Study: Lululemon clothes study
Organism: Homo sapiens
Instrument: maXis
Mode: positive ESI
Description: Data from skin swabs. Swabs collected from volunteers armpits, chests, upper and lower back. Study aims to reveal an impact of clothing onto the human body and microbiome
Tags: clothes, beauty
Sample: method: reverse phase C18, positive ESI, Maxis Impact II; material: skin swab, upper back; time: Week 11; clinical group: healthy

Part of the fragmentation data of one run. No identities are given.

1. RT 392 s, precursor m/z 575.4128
strong (>30%): 575.417
medium (5-30%): 573.390 573.327 501.364 431.769 403.296 399.243 369.238 305.150 281.254 278.100 277.118 232.136 220.131 209.055 192.116 177.116 171.080 167.095 165.047 105.036 99.047

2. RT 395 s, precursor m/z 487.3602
strong (>30%): 487.360
medium (5-30%): 348.167 133.093 95.087
weak (<5%): 482.127 467.340 466.402 440.297 374.036 327.236 293.208 291.264 203.185 199.121 171.080 127.150 123.118 111.084 99.119 95.051 89.059 89.037

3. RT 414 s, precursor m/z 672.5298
strong (>30%): 672.522 655.497 575.411 173.153
medium (5-30%): 656.524 576.400 504.265 417.699 373.885 307.708 269.146 235.198 231.203 231.123 204.997 200.150 191.170 189.130 173.099 151.113 115.111 95.090

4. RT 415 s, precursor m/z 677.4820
strong (>30%): 677.482
medium (5-30%): 675.432 641.450 639.417 619.433 475.285 435.338 397.219 351.175 262.184 260.037 233.171 233.074 227.144 223.146 203.103 184.071 182.108 174.101 170.993 161.135 108.086

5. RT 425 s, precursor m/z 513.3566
strong (>30%): 513.352 511.337 289.174 158.083 89.060
medium (5-30%): 511.851 455.318 453.300 435.338 410.345 409.699 397.291 397.255 385.261 365.264 348.728 277.117 275.238 256.259 239.163 143.174 111.126

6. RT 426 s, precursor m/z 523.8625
strong (>30%): 523.870 522.350 521.369 515.354 441.258 417.732 408.266 397.295 342.184 241.247 232.129 211.135 197.223 177.108 153.093 134.091 133.085 117.093 99.045 95.045 89.082 89.058

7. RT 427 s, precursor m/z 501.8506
strong (>30%): 501.845 493.332 490.878 482.420 421.256 377.210 331.196 287.146 283.173 232.130 229.099 199.088 197.223 188.102 177.107 143.088 133.088 129.095 97.101 89.063 89.043 86.067

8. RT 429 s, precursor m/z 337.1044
strong (>30%): 337.103 149.137
medium (5-30%): 335.182 335.148 313.017 300.775 287.082 277.134 276.008 248.147 218.859 133.044 124.121 98.106

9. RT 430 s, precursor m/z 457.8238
strong (>30%): 457.819 456.317 449.806 447.337 442.318 401.279 399.271 325.294 292.302 260.044 219.104 214.171 205.200 188.096 177.109 159.122 143.033 140.119 133.086 113.133 109.116 89.058

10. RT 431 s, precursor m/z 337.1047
strong (>30%): 337.105
medium (5-30%): 335.239 335.151 319.259 311.208 307.185 215.096 169.158 93.070

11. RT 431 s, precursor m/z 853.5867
strong (>30%): 853.586
medium (5-30%): 851.642 850.632 849.645 805.542 582.295 151.077
weak (<5%): 850.487 844.938 769.542 631.427 559.277 538.350 524.882 524.228 454.174 425.335 337.225 272.805 257.149 253.154 233.202

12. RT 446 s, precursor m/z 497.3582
strong (>30%): 497.359 495.585 495.324 479.393 439.317 381.276 177.112 133.086 89.061
medium (5-30%): 472.183 382.277 309.188 295.713 245.142 172.108 170.120 168.105 165.123 149.096 109.059 97.103 92.081

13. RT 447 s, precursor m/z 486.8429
strong (>30%): 485.249 481.259 478.335 476.868 453.324 434.826 389.351 375.202 373.212 371.258 334.246 333.189 299.292 278.184 254.144 233.079 206.138 193.145 187.025 133.087 123.083 89.061

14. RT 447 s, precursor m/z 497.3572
strong (>30%): 495.566 481.352 479.389 477.584 463.355 459.232 457.301 441.207 399.281 397.266 357.291 337.106 308.196 295.225 283.177 245.143 195.124 149.101 131.083 127.146 115.112 89.059

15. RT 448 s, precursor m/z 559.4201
strong (>30%): 559.421
medium (5-30%): 557.385 556.352 555.719 518.556 506.411 385.333 357.316 347.273 302.166 283.155 258.067 246.035 234.140 233.116 224.130 219.172 217.040 209.102 193.112 169.194 105.068

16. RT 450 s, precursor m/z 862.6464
strong (>30%): 862.638
medium (5-30%): 860.615 859.550 858.625 571.330 529.324 524.301 480.740 375.276 358.848 338.164 267.121 259.167 224.161 177.109 175.095 143.102 133.082 125.132 125.098 97.098 89.058

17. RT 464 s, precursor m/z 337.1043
strong (>30%): 337.106
medium (5-30%): 335.180 319.290 165.167

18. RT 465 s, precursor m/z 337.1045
strong (>30%): 337.107
medium (5-30%): 335.312 335.188 310.050 287.075 281.144 110.096 107.070

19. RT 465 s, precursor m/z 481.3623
strong (>30%): 481.357
medium (5-30%): 479.356 474.293 473.305 472.805 472.300 439.106 435.362 405.166 309.115 307.108 303.209 278.266 249.071 237.154 231.997 215.169 193.009 187.025 115.110 101.057 99.115

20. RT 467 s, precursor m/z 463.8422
strong (>30%): 214.153 173.154 115.112
medium (5-30%): 455.321 447.294 445.311 387.272 387.230 347.282 272.194 253.185 249.201 244.181 241.191 233.187 211.133 185.131 174.157 135.103 131.096 117.090 81.032

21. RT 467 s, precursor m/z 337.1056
strong (>30%): 337.102
medium (5-30%): 333.291 166.986

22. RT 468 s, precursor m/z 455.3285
strong (>30%): 233.175 175.133 173.153 117.092 115.112
medium (5-30%): 407.298 371.244 369.270 350.264 307.250 291.217 251.187 234.180 231.194 191.160 185.130 174.160 118.094 116.113 115.073 101.094 81.032

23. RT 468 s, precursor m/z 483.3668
strong (>30%): 483.368 481.356
medium (5-30%): 481.554 475.977 473.326 473.296 472.871 472.810 472.292 467.340 405.340 383.333 285.289 242.288 240.156 225.096 111.080 101.123 97.101 85.107 83.091 81.035

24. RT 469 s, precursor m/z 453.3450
strong (>30%): 233.177 175.133 173.153 159.144 157.123 117.091 115.113
medium (5-30%): 427.291 368.281 273.177 234.179 220.170 214.158 195.076 177.142 176.137 171.135 164.988 159.119 115.077 93.070 92.056

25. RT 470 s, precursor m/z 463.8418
strong (>30%): 429.285 372.232 239.145 173.179 173.155 115.115 81.031
medium (5-30%): 449.383 447.286 444.373 441.289 423.336 387.265 314.206 261.108 214.152 192.169 178.169 174.160 133.085 118.103 117.089

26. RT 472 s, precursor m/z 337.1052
strong (>30%): 337.102
medium (5-30%): 335.187 335.118 322.197 321.043 270.844 262.087 258.863 171.974 137.124

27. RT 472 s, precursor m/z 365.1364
strong (>30%): 365.135
medium (5-30%): 363.302 349.222 333.217 302.986 243.096 241.157 195.044 187.144 171.971 139.975 93.071

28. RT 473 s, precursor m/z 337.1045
strong (>30%): 337.104
medium (5-30%): 335.286 335.180 335.023 334.152 321.079 316.893 314.671 294.149 233.189 157.011
weak (<5%): 223.241

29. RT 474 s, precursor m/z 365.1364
strong (>30%): 365.133 168.981
medium (5-30%): 360.658 348.244 328.162 299.278 265.120 243.100 241.043 240.134 195.153 174.985 95.086

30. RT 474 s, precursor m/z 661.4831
strong (>30%): 661.484
medium (5-30%): 659.452 658.584 557.417 544.525 542.408 536.437 407.246 371.229 369.194 351.183 348.096 347.216 325.279 269.032 265.104 243.119 191.148 135.115 117.094 101.097 87.045

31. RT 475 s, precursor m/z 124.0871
strong (>30%): 124.087
weak (<5%): 122.418

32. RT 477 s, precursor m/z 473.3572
strong (>30%): 233.173 175.132 173.151 117.092 115.113
medium (5-30%): 407.300 349.250 309.217 292.291 292.218 291.218 289.235 233.083 177.149 176.139 159.119 135.091 118.093 116.114 115.075 101.095 77.056

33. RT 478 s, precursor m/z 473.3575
strong (>30%): 175.133 173.152 117.091 115.112
medium (5-30%): 471.385 467.693 367.276 309.226 292.212 291.219 234.176 233.175 177.138 176.137 175.194 175.080 119.096 118.095 116.155 116.113 103.095 99.081

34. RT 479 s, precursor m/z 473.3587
strong (>30%): 233.176 175.133 173.152 117.092 115.111
medium (5-30%): 471.363 457.373 377.143 367.270 349.254 291.220 234.173 231.200 176.138 174.144 157.122 135.096 135.075 134.826 118.094 115.062 101.097

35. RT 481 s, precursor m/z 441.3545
strong (>30%): 441.356
medium (5-30%): 439.347 425.308 373.912 356.111 301.093 281.050 268.901 235.167 216.901 208.126 207.184 203.185 191.077 190.859 185.066 185.009 177.041 143.109 125.101 109.092 93.069

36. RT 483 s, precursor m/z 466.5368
strong (>30%): 466.535
medium (5-30%): 464.351 449.381 446.397 434.835 431.209 428.356 349.169 328.305 274.279 270.316 265.245 242.283 239.131 222.093 209.171 189.167 176.116 115.076
weak (<5%): 463.961 448.351 386.343

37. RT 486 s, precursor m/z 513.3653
strong (>30%): 175.132 173.153 117.090 115.111
medium (5-30%): 445.316 347.284 331.214 309.224 291.214 289.242 261.207 251.184 235.172 233.175 232.196 231.196 174.152 159.139 123.047 116.116 99.079 81.030

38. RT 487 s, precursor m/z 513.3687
strong (>30%): 233.174 231.197 175.132 173.153 117.092 115.111
medium (5-30%): 513.373 487.322 429.281 307.249 291.216 290.235 272.204 232.195 214.160 185.134 176.133 174.157 118.096 116.115 101.097 81.031

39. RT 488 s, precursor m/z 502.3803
strong (>30%): 233.173 175.132 173.153 117.091 115.112
medium (5-30%): 500.389 499.391 349.259 309.226 291.220 289.238 231.195 176.122 118.092 116.115 115.076 111.119 101.097 99.081 98.068 97.100 77.063

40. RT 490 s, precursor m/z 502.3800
strong (>30%): 233.174 175.132 173.153 117.092 115.112
medium (5-30%): 465.342 367.271 349.257 309.224 292.220 291.215 251.183 234.179 176.139 174.158 173.120 135.102 117.068 115.146 115.075 101.098 87.046

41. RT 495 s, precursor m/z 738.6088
strong (>30%): 145.121
medium (5-30%): 738.614 736.467 736.030 722.583 721.583 577.486 576.879 569.175 505.425 436.251 433.353 361.295 333.165 289.234 285.280 272.017 217.187 146.125 123.039 118.054 95.081

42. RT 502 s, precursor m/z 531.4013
strong (>30%): 233.176 175.134 173.155 117.092 115.112
medium (5-30%): 349.257 291.218 251.188 234.181 231.198 176.138 174.158 173.128 159.140 135.103 118.095 116.116 115.076 101.096 99.081
weak (<5%): 232.174 157.124

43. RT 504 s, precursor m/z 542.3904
strong (>30%): 233.176 175.132 173.155 117.091 115.112
medium (5-30%): 487.328 483.348 429.284 371.240 369.264 347.283 309.227 289.237 249.206 243.175 231.195 214.156 174.159 118.092 116.118 101.097 81.032

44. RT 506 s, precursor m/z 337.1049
strong (>30%): 337.103
medium (5-30%): 335.206 321.314 111.117 97.105
weak (<5%): 301.138 235.128 210.133

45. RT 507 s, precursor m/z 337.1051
strong (>30%): 337.101
medium (5-30%): 334.812 313.013 296.326 294.286 273.967 235.045 177.160 155.073 151.096 105.072 101.113

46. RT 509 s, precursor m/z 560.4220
strong (>30%): 233.174 175.132 173.153 117.091 115.111
medium (5-30%): 465.343 407.301 350.268 309.232 291.218 234.180 231.195 231.159 176.137 174.156 116.116 115.074 101.096 99.082
weak (<5%): 349.256 233.244 159.137

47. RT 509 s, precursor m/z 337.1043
strong (>30%): 337.105
medium (5-30%): 322.315 321.236 297.080 167.055 139.050 97.073 95.078

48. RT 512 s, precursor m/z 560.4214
strong (>30%): 233.173 175.132 173.154 117.091 115.112
medium (5-30%): 349.256 291.214 231.196 174.154 173.118 159.137 118.095 116.115 115.075 101.097 99.082
weak (<5%): 367.268 289.236 231.158 176.135 135.099 87.045

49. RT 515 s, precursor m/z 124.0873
strong (>30%): 124.088
medium (5-30%): 83.057

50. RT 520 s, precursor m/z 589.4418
strong (>30%): 233.175 175.133 173.155 117.091 115.112
medium (5-30%): 465.344 349.256 291.217 234.177 231.197 176.137 174.159 135.103 118.095 116.115 115.076 101.096
weak (<5%): 541.401 407.301 350.259 309.223 251.185

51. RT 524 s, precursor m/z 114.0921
strong (>30%): 114.092
medium (5-30%): 101.508

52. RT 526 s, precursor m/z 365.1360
strong (>30%): 365.136 284.287
medium (5-30%): 363.237 362.391 340.906 229.183 223.089 185.187 137.133

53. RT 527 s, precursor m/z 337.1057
strong (>30%): 337.105
medium (5-30%): 335.224 335.189 319.194 243.078 223.051 221.145

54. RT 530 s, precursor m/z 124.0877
strong (>30%): 124.087
medium (5-30%): 96.054

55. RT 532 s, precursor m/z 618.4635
strong (>30%): 233.175 175.132 173.153 117.091 115.112
medium (5-30%): 465.336 407.300 349.255 291.213 234.176 231.197 176.134 174.155 173.124 159.136 118.094 116.114 115.075 101.095 99.080
weak (<5%): 309.223 191.164

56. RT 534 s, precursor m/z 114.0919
strong (>30%): 114.091
medium (5-30%): 114.111 114.073 114.045

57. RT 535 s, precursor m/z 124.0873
strong (>30%): 124.086
weak (<5%): 97.907

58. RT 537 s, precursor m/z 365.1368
strong (>30%): 365.140
medium (5-30%): 363.241 243.100 226.952 180.869
weak (<5%): 358.373

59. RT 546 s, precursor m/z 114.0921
strong (>30%): 114.091

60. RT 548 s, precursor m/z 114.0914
strong (>30%): 114.092
medium (5-30%): 76.000

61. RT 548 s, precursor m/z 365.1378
strong (>30%): 365.133
medium (5-30%): 363.248 363.182 349.292 347.218 287.202 279.892 162.909

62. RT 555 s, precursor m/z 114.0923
strong (>30%): 114.092
medium (5-30%): 96.085

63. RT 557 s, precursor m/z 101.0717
strong (>30%): 101.070
